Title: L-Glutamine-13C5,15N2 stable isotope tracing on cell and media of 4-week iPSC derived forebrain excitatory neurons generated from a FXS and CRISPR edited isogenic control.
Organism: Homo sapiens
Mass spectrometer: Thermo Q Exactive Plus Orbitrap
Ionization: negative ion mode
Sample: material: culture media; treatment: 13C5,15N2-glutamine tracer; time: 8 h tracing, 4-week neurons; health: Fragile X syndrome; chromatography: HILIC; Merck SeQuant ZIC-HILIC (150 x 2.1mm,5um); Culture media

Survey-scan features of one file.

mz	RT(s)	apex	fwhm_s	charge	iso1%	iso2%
83.024	585	4.0e6	16	-	-	-
82.029	585	1.6e6	16	-	-	-
96.968	587	2.4e7	12	-	-	-
135.029	587	2.5e6	17	1	5	-
107.035	591	5.9e6	6	-	-	-
109.040	591	3.4e6	10	-	-	-
505.989	591	2.2e6	20	1	14	4
565.049	591	1.6e6	16	1	48	20
109.040	601	4.4e6	6	-	-	-
136.051	601	1.6e6	6	-	-	-
163.062	601	1.4e6	6	-	-	-
401.061	609	4.7e6	22	1	12	3
303.084	610	2.1e7	19	1	12	2
285.073	610	6.6e6	19	1	13	2
89.023	617	1.6e6	123	-	-	-
168.980	620	3.3e7	17	1	4	4
106.040	624	5.4e6	9	-	-	-
132.056	638	2.8e6	20	-	-	-
136.051	638	1.5e6	4	-	-	-
106.040	642	1.2e7	4	-	-	-
109.040	642	3.8e6	28	-	-	-
83.024	642	3.1e6	25	1	3	-
611.146	643	2.6e6	13	1	60	29
96.959	648	2.5e6	28	-	-	-
107.035	651	7.0e6	28	1	4	-
132.056	651	3.4e6	10	1	8	-
145.051	651	3.4e6	28	-	-	-
131.035	651	2.6e6	9	-	-	-
91.029	651	2.3e6	28	-	-	-
148.051	651	1.9e6	26	1	8	-
122.035	651	1.8e6	26	-	-	-
118.040	651	1.8e6	9	1	6	-
120.056	651	1.7e6	9	1	7	-
134.035	651	1.7e6	26	-	-	-
130.040	651	1.7e6	9	-	-	-
157.051	651	1.5e6	9	-	-	-
136.051	651	1.5e6	6	-	-	-
105.045	651	1.4e6	26	1	5	67
133.051	651	1.4e6	26	-	-	-
171.067	651	1.4e6	28	1	9	-
192.023	655	3.1e6	28	-	-	-
195.033	655	2.6e6	26	-	-	-
191.019	656	1.2e7	31	-	-	-
193.026	656	2.3e6	28	-	-	-
196.036	656	1.5e6	38	-	-	-
194.029	656	1.5e6	36	-	-	-
94.979	662	3.4e6	77	-	-	-
96.968	667	3.3e6	44	-	-	-
78.958	670	1.4e6	49	-	-	-
94.979	674	3.5e6	15	-	-	-
106.040	693	9.4e6	25	-	-	-
107.035	696	6.2e6	20	-	-	-
91.029	696	2.0e6	17	-	-	-
106.040	713	1.5e7	6	1	6	2
107.035	713	6.7e6	9	1	4	-
132.056	713	3.3e6	38	1	8	2
145.051	713	3.2e6	9	1	8	6
131.035	713	2.4e6	9	1	7	24
122.035	713	2.0e6	9	-	-	-
148.051	713	2.0e6	9	1	7	-
136.051	713	1.7e6	7	1	5	-
134.035	713	1.7e6	9	1	7	6
130.040	713	1.7e6	7	-	-	-
120.056	713	1.6e6	9	-	-	-
157.051	713	1.5e6	9	1	10	-
163.062	713	1.5e6	9	1	8	-
92.024	713	1.5e6	9	-	-	-
118.040	713	1.5e6	9	-	-	-
121.051	713	1.4e6	9	1	4	-
83.024	715	3.2e6	16	1	3	-
96.968	715	2.1e6	103	-	-	-
94.979	717	4.0e6	55	-	-	-
320.063	746	2.1e7	13	-	-	-
302.052	746	9.7e6	13	1	12	2
240.051	746	2.4e6	12	1	11	2
321.066	748	2.6e6	13	1	22	6
106.040	751	7.9e6	20	-	-	-
94.979	781	4.4e6	57	-	-	-
172.957	781	1.6e6	126	-	-	-
173.104	783	2.5e6	22	-	-	-
107.035	815	8.7e6	38	1	4	-
132.056	815	4.4e6	38	1	8	3
145.051	815	4.2e6	28	1	7	-
91.029	815	3.2e6	36	1	6	-
131.035	815	2.8e6	26	1	7	25
122.035	815	2.8e6	38	1	6	-
148.051	815	2.7e6	38	1	7	-
134.035	815	2.2e6	28	1	7	-
136.051	815	2.2e6	13	1	7	-
163.062	815	2.1e6	28	-	-	-
92.024	815	2.1e6	38	-	-	-
118.040	815	1.9e6	28	-	-	-
121.051	815	1.8e6	38	1	6	-
133.051	815	1.8e6	26	1	6	29
157.051	815	1.7e6	28	1	7	-
171.067	815	1.6e6	28	1	9	-
175.062	815	1.6e6	28	-	-	-
109.040	816	5.9e6	38	1	5	-
83.024	816	4.3e6	38	1	4	-
120.056	816	1.8e6	38	1	7	6
